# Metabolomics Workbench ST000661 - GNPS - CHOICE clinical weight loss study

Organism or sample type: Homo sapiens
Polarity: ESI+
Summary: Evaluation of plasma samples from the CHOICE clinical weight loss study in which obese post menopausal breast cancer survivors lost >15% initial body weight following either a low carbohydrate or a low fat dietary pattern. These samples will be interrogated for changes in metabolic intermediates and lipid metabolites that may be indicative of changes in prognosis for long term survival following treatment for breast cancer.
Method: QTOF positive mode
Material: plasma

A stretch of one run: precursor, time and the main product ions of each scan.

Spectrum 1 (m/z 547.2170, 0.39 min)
- over 70%: 547.2195
- 30 to 70%: 284.9717, 300.9481, 530.1956
- 10 to 30%: 136.9392, 202.9667, 218.9429, 301.1386, 382.9556, 448.9764, 464.9555, 529.2132
- up to 10%: 257.0927, 341.1111, 366.9798, 511.1969, 511.2173, 512.1779

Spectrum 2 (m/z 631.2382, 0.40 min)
- over 70%: 631.2419
- 30 to 70%: 299.1388, 466.9523
- 10 to 30%: 138.9386, 284.9743, 286.9719, 302.9460, 513.2177, 548.9552, 613.2224
- up to 10%: 220.9390, 300.9429, 315.0959, 450.9749, 464.9556, 530.9845, 532.9883, 571.2202

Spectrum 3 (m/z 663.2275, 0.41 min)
- over 70%: 482.9299, 564.9300
- 30 to 70%: 136.9398, 218.9451, 300.9462, 302.9437, 316.9203, 318.9179, 562.9329, 580.9077
- 10 to 30%: 138.9396, 220.9415, 400.9214, 464.9551, 466.9545, 480.9245, 498.9038, 545.2043

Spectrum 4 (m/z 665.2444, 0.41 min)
- over 70%: 665.2450
- 10 to 30%: 315.0947, 315.1353, 333.1074, 443.1393, 511.2001, 529.2103, 566.9310, 587.2134, 629.2314, 647.2238
- up to 10%: 300.9508, 485.0627, 530.1754, 564.9360, 567.1089, 569.1969, 604.9291

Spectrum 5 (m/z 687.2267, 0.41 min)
- over 70%: 687.2194
- 10 to 30%: 310.8449, 483.1308, 490.8235, 490.9123, 588.8130
- up to 10%: 114.8951, 136.9408, 234.9178, 292.8732, 294.8716, 316.9192, 392.9037, 422.9964, 465.1192, 506.9767, 588.9716, 669.2171

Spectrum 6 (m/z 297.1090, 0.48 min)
- over 70%: 138.9395
- 30 to 70%: 136.9440
- 10 to 30%: 214.8445
- up to 10%: 127.0875

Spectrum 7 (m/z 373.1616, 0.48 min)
- over 70%: 176.8746, 291.0760
- 30 to 70%: 355.2687
- 10 to 30%: 136.9359, 253.1114, 271.9450, 275.0406, 275.1009, 285.1064, 291.0271, 313.1060, 355.1381
- up to 10%: 94.9271, 109.1024, 235.1677, 313.1367

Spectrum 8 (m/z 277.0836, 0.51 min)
- over 70%: 277.0826
- 10 to 30%: 195.0634
- up to 10%: 59.0648, 68.9978, 131.0834, 157.0495, 193.0699, 194.0388, 217.0158

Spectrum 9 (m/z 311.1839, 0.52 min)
- over 70%: 209.1160
- 10 to 30%: 139.0405, 251.1277, 251.1492, 293.2128
- up to 10%: 81.0734, 146.8749, 153.0540, 195.0369, 212.0725, 232.9821, 237.1097, 237.1296, 255.1223, 275.2018, 293.0000, 293.1779

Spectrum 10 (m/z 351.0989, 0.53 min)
- over 70%: 351.1010
- 30 to 70%: 157.0948
- 10 to 30%: 315.1662
- up to 10%: 57.0704, 116.9644, 121.0634, 149.0217, 171.1135, 209.0809, 209.1105, 291.1396, 309.1847

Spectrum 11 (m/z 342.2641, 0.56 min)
- over 70%: 342.2641
- 10 to 30%: 85.0307, 283.1892
- up to 10%: 57.0375, 60.0832, 144.1009, 148.1087, 157.0450, 180.9837, 181.1583, 181.1716, 240.9883, 279.2412, 283.2130, 289.2257, 301.0818, 307.2144, 307.2290

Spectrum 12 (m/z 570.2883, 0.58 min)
- over 70%: 195.0364
- 30 to 70%: 570.2888
- 10 to 30%: 116.9685
- up to 10%: 134.9785, 376.2589

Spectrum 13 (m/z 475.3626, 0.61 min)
- over 70%: 376.2608, 475.3667
- 10 to 30%: 415.2066
- up to 10%: 100.1129, 195.0413, 293.1832, 307.1913, 414.2036

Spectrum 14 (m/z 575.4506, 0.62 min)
- over 70%: 575.4536
- 30 to 70%: 142.1593, 200.2008, 376.2595
- up to 10%: 142.1729, 200.0960, 200.1519, 341.1126, 376.2899, 474.1110, 515.1546, 530.1824, 530.2084, 557.2757, 573.6259

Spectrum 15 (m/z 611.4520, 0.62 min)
- over 70%: 611.4533
- 30 to 70%: 219.1733, 376.2591
- up to 10%: 195.0374, 236.1350, 236.1581, 236.1971, 386.1910, 398.2498, 593.3352, 609.5283

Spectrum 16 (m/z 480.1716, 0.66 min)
- over 70%: 195.0366
- 10 to 30%: 116.9686, 286.1450, 377.2605, 480.1740
- up to 10%: 134.9784, 201.0544, 276.1774, 293.1979, 294.1849, 302.1870, 303.1884, 351.0380, 398.2418, 407.1039, 443.9915, 463.1652

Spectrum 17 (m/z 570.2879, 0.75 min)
- over 70%: 195.0361, 570.2893
- 10 to 30%: 116.9688
- up to 10%: 134.9787, 376.2624

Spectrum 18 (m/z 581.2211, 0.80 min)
- over 70%: 195.0361
- 30 to 70%: 581.2247
- 10 to 30%: 116.9686
- up to 10%: 134.9801, 295.1117, 537.2497

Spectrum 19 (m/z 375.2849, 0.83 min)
- over 70%: 375.2847
- 30 to 70%: 85.0416
- 10 to 30%: 185.1275, 232.9818, 293.0036, 314.9915
- up to 10%: 59.0664, 116.9651, 139.1249, 146.8703, 148.8924, 181.1692, 270.2400, 322.2222, 334.0349, 357.2886, 358.1771, 358.2598

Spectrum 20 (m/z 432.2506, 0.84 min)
- over 70%: 331.1326, 387.1943, 391.1617, 432.2536
- 30 to 70%: 195.0359, 238.0872
- 10 to 30%: 116.9686, 175.0175, 196.0397, 237.0844, 390.9746
- up to 10%: 134.9789, 214.9528, 390.1944, 396.2964, 415.2062, 415.2250, 415.2468

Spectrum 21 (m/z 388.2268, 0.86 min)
- over 70%: 388.2275
- 30 to 70%: 332.1353
- 10 to 30%: 315.1306, 328.0830, 371.1943
- up to 10%: 57.0731, 72.0810, 175.0153, 176.0217, 177.1107, 195.0401, 231.0775, 232.0854, 241.1846, 276.0684, 314.1238, 331.1287, 371.2214

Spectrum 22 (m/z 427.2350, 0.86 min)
- over 70%: 427.2346
- 30 to 70%: 59.0640
- 10 to 30%: 232.9942
- up to 10%: 233.1084

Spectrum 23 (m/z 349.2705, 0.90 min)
- over 70%: 331.2644
- 10 to 30%: 244.8842, 307.9729
- up to 10%: 149.0269, 195.0359, 289.1572

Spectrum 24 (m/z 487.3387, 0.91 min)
- over 70%: 487.3359
- 10 to 30%: 469.3392
- up to 10%: 324.9117, 427.0097, 446.0090

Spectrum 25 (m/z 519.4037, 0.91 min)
- over 70%: 519.3976
- 30 to 70%: 195.0341
- 10 to 30%: 59.0660, 127.0825, 184.0779, 345.2831, 369.3037, 395.0992
- up to 10%: 232.9842, 233.0951, 501.3655

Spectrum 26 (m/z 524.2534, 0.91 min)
- over 70%: 451.1652
- 10 to 30%: 331.1306, 395.0992
- up to 10%: 339.0391, 377.0921, 387.1950, 433.1562, 507.2242, 524.2540

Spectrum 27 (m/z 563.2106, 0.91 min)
- over 70%: 195.0356
- 10 to 30%: 59.0648, 116.9678, 563.2090
- up to 10%: 175.0198, 369.0425, 503.2071

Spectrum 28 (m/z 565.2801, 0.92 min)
- over 70%: 371.0544, 565.2789
- 30 to 70%: 195.0357
- 10 to 30%: 329.0073, 509.2154
- up to 10%: 59.0639, 116.9686, 268.9501, 310.9971, 353.0412

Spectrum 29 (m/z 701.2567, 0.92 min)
- over 70%: 701.2561
- 30 to 70%: 195.0359
- 10 to 30%: 645.1935
- up to 10%: 116.9680, 134.9792, 451.1657

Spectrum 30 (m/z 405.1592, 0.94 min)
- over 70%: 349.0943
- 30 to 70%: 405.1592
- 10 to 30%: 175.0148, 195.0364, 293.0349
- up to 10%: 55.0584, 57.0715, 83.0496, 116.9697, 119.0263, 134.9833, 211.1543, 349.1260

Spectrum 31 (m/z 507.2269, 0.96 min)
- over 70%: 451.1605
- 30 to 70%: 195.0360, 395.0961
- 10 to 30%: 331.1353, 377.0920, 387.1954, 405.1537, 433.1523, 433.1731
- up to 10%: 161.1126, 275.0705, 489.1465

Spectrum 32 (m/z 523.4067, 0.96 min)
- over 70%: 450.1559
- 30 to 70%: 393.0849, 394.0885, 449.1476
- 10 to 30%: 260.9901, 337.0309, 338.0270, 523.3999
- up to 10%: 59.0632, 147.1190, 261.9887, 337.2896, 394.1111, 448.7392, 505.4184, 506.2004, 506.2274

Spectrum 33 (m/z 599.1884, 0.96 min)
- over 70%: 195.0348
- 30 to 70%: 599.1868
- 10 to 30%: 116.9672
- up to 10%: 195.0550, 195.7740

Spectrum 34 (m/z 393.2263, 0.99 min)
- over 70%: 376.2601
- 10 to 30%: 149.0214
- up to 10%: 149.0424, 209.1290, 219.1719, 275.1795, 292.2033, 293.1778, 293.1963, 302.1834, 337.0199, 375.2880

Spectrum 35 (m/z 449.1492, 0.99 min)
- over 70%: 337.0250, 393.0897
- 30 to 70%: 449.1523
- 10 to 30%: 255.0059, 430.9045, 431.0178
- up to 10%: 393.1262

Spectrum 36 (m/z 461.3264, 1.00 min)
- over 70%: 461.3290
- 30 to 70%: 165.0298
- 10 to 30%: 245.1495, 405.1624
- up to 10%: 116.9719, 195.0394, 195.0539, 243.9594

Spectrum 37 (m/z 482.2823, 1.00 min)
- over 70%: 195.0371
- 30 to 70%: 426.1165
- 10 to 30%: 116.9675, 291.2433, 429.3365, 447.3569, 465.3599, 482.2752
- up to 10%: 83.0498, 134.9753, 165.0334, 196.0422, 203.1214, 279.2403, 288.2359

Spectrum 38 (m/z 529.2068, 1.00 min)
- over 70%: 473.1468
- 10 to 30%: 409.1766, 529.2083
- up to 10%: 335.1249, 471.6540, 473.1895

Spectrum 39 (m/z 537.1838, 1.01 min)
- over 70%: 195.0361
- 10 to 30%: 116.9693, 537.1847
- up to 10%: 116.9835, 134.9802, 152.9905, 425.1233, 477.2861, 478.1062, 479.2049, 481.1664

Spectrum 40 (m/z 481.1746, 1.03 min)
- over 70%: 481.1735
- 30 to 70%: 425.1112
- 10 to 30%: 195.0412, 313.1230
- up to 10%: 57.0722, 113.0042, 165.0316, 175.0157, 181.0273, 184.0732, 195.0612, 227.0410, 369.0613, 369.1729, 369.1833, 425.1371

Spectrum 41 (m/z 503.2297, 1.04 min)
- over 70%: 503.2321
- 10 to 30%: 165.0348, 195.0418, 217.1003
- up to 10%: 116.9704, 195.0331, 297.1299

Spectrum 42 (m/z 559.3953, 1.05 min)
- over 70%: 559.3974
- 30 to 70%: 503.1607
- 10 to 30%: 365.1331
- up to 10%: 59.0629, 195.0318, 235.0259, 337.2276, 339.2551, 409.1774, 447.0968, 499.2724, 541.3715, 541.4131

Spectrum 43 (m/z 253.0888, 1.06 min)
- over 70%: 116.9681, 195.0354
- 30 to 70%: 59.0641
- 10 to 30%: 253.0899
- up to 10%: 114.9515, 134.9798, 152.9903

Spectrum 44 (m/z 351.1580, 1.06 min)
- over 70%: 277.0864
- 30 to 70%: 193.0649
- 10 to 30%: 233.0574, 259.0736, 351.1584
- up to 10%: 116.9672, 133.0299, 149.0270, 165.0736, 202.0752, 203.0901, 218.0759, 221.0971, 231.0820, 233.0918, 249.0909, 263.2077

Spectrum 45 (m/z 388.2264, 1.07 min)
- over 70%: 388.2273
- 10 to 30%: 315.1378, 371.1974
- up to 10%: 58.0680, 72.0824, 129.0525, 163.0766, 175.0150, 194.0494, 195.0410, 196.0396, 231.0820, 254.1117, 286.9225, 300.1509, 315.1572, 370.0443, 371.2262

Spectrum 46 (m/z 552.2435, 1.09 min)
- over 70%: 195.0359
- 30 to 70%: 358.2170
- 10 to 30%: 116.9687, 552.2439
- up to 10%: 134.9780

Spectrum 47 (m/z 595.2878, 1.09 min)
- over 70%: 595.2932
- 10 to 30%: 401.1940
- up to 10%: 59.0647, 116.9708, 237.0868, 238.0874, 358.2211, 416.8168, 449.2773

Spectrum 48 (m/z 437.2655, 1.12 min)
- over 70%: 437.2690
- 30 to 70%: 59.0652, 377.1266
- 10 to 30%: 195.0350, 219.1727, 261.0408
- up to 10%: 59.0758, 131.0827, 160.9900, 217.0483, 256.9608, 256.9755, 261.0562, 376.9455, 419.2235

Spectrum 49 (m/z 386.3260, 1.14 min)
- over 70%: 386.3314
- 10 to 30%: 85.0326, 165.0899, 209.1543, 281.1759, 323.2181, 333.2793
- up to 10%: 85.0271, 86.0616, 121.1009, 133.0304, 133.1044, 207.1010, 223.0955, 235.0969, 266.1507, 327.2755, 351.2156

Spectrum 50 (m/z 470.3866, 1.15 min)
- over 70%: 417.3349, 453.3558
- 30 to 70%: 184.0729, 389.3373, 389.3563, 435.3461, 452.3916, 470.3837
- 10 to 30%: 104.1114, 231.1984, 291.2675, 333.2742, 399.3254, 399.3423, 434.3381, 435.3557, 452.3031

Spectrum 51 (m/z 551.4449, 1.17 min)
- over 70%: 195.0371, 491.3076
- 30 to 70%: 116.9655
- 10 to 30%: 59.0638, 196.0439, 279.2399, 357.2722, 358.2194, 359.2267, 374.3328, 491.1540, 516.3698, 533.3443, 533.3831
- up to 10%: 59.0797, 69.0783, 431.2538, 491.3291

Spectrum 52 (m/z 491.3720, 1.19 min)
- over 70%: 491.3665
- 10 to 30%: 437.3390, 473.3586
- up to 10%: 59.0632, 116.9683, 121.0712, 151.1654, 184.0717, 195.0333, 207.1384, 263.2337, 323.2787, 339.2610, 385.3472, 431.3579, 455.3112, 455.3443

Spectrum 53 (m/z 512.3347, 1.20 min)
- over 70%: 512.3409
- 10 to 30%: 184.0740, 477.3811
- up to 10%: 104.1102, 104.1234, 195.0358, 332.0752, 358.2114, 468.3567

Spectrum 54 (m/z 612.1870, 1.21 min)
- over 70%: 595.1584, 612.1907
- 10 to 30%: 184.0749, 279.1136, 539.1075
- up to 10%: 159.0802, 223.0518, 335.1761, 483.0327, 483.0448, 539.0892

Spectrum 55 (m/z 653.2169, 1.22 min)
- over 70%: 653.2087
- up to 10%: 59.0664, 59.0773

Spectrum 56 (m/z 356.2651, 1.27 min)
- over 70%: 227.1326
- 30 to 70%: 131.0860, 225.1598, 339.2348
- 10 to 30%: 59.0655, 105.0771, 296.2887
- up to 10%: 58.0680, 67.0556

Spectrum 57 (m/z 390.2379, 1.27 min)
- over 70%: 195.0357, 196.0396
- 30 to 70%: 116.9688, 372.0578
- 10 to 30%: 117.9722, 390.2402
- up to 10%: 114.9512, 115.9526, 134.9794, 135.9821, 152.9902, 306.1823, 330.0132

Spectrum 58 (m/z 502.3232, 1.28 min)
- over 70%: 361.2733
- 30 to 70%: 502.3246
- up to 10%: 91.0596, 109.1026, 119.0841, 121.0998, 129.0549, 171.1145, 191.1802, 203.1809, 213.1503, 245.2242, 375.6768, 443.2552, 484.2943

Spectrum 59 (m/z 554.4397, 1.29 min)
- over 70%: 413.2677
- 30 to 70%: 519.4009
- 10 to 30%: 391.2909, 465.3546, 501.3840, 537.4070, 554.4349
- up to 10%: 133.0991, 361.2749, 365.2635, 373.2719, 389.2671, 389.3311, 405.3053, 483.3878, 537.4261, 537.4504, 542.3391

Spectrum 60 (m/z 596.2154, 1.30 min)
- over 70%: 596.2155
- 10 to 30%: 550.1727
- up to 10%: 184.0742, 195.0399, 244.0361, 275.1300, 353.1868, 390.0496, 401.1937, 402.2044
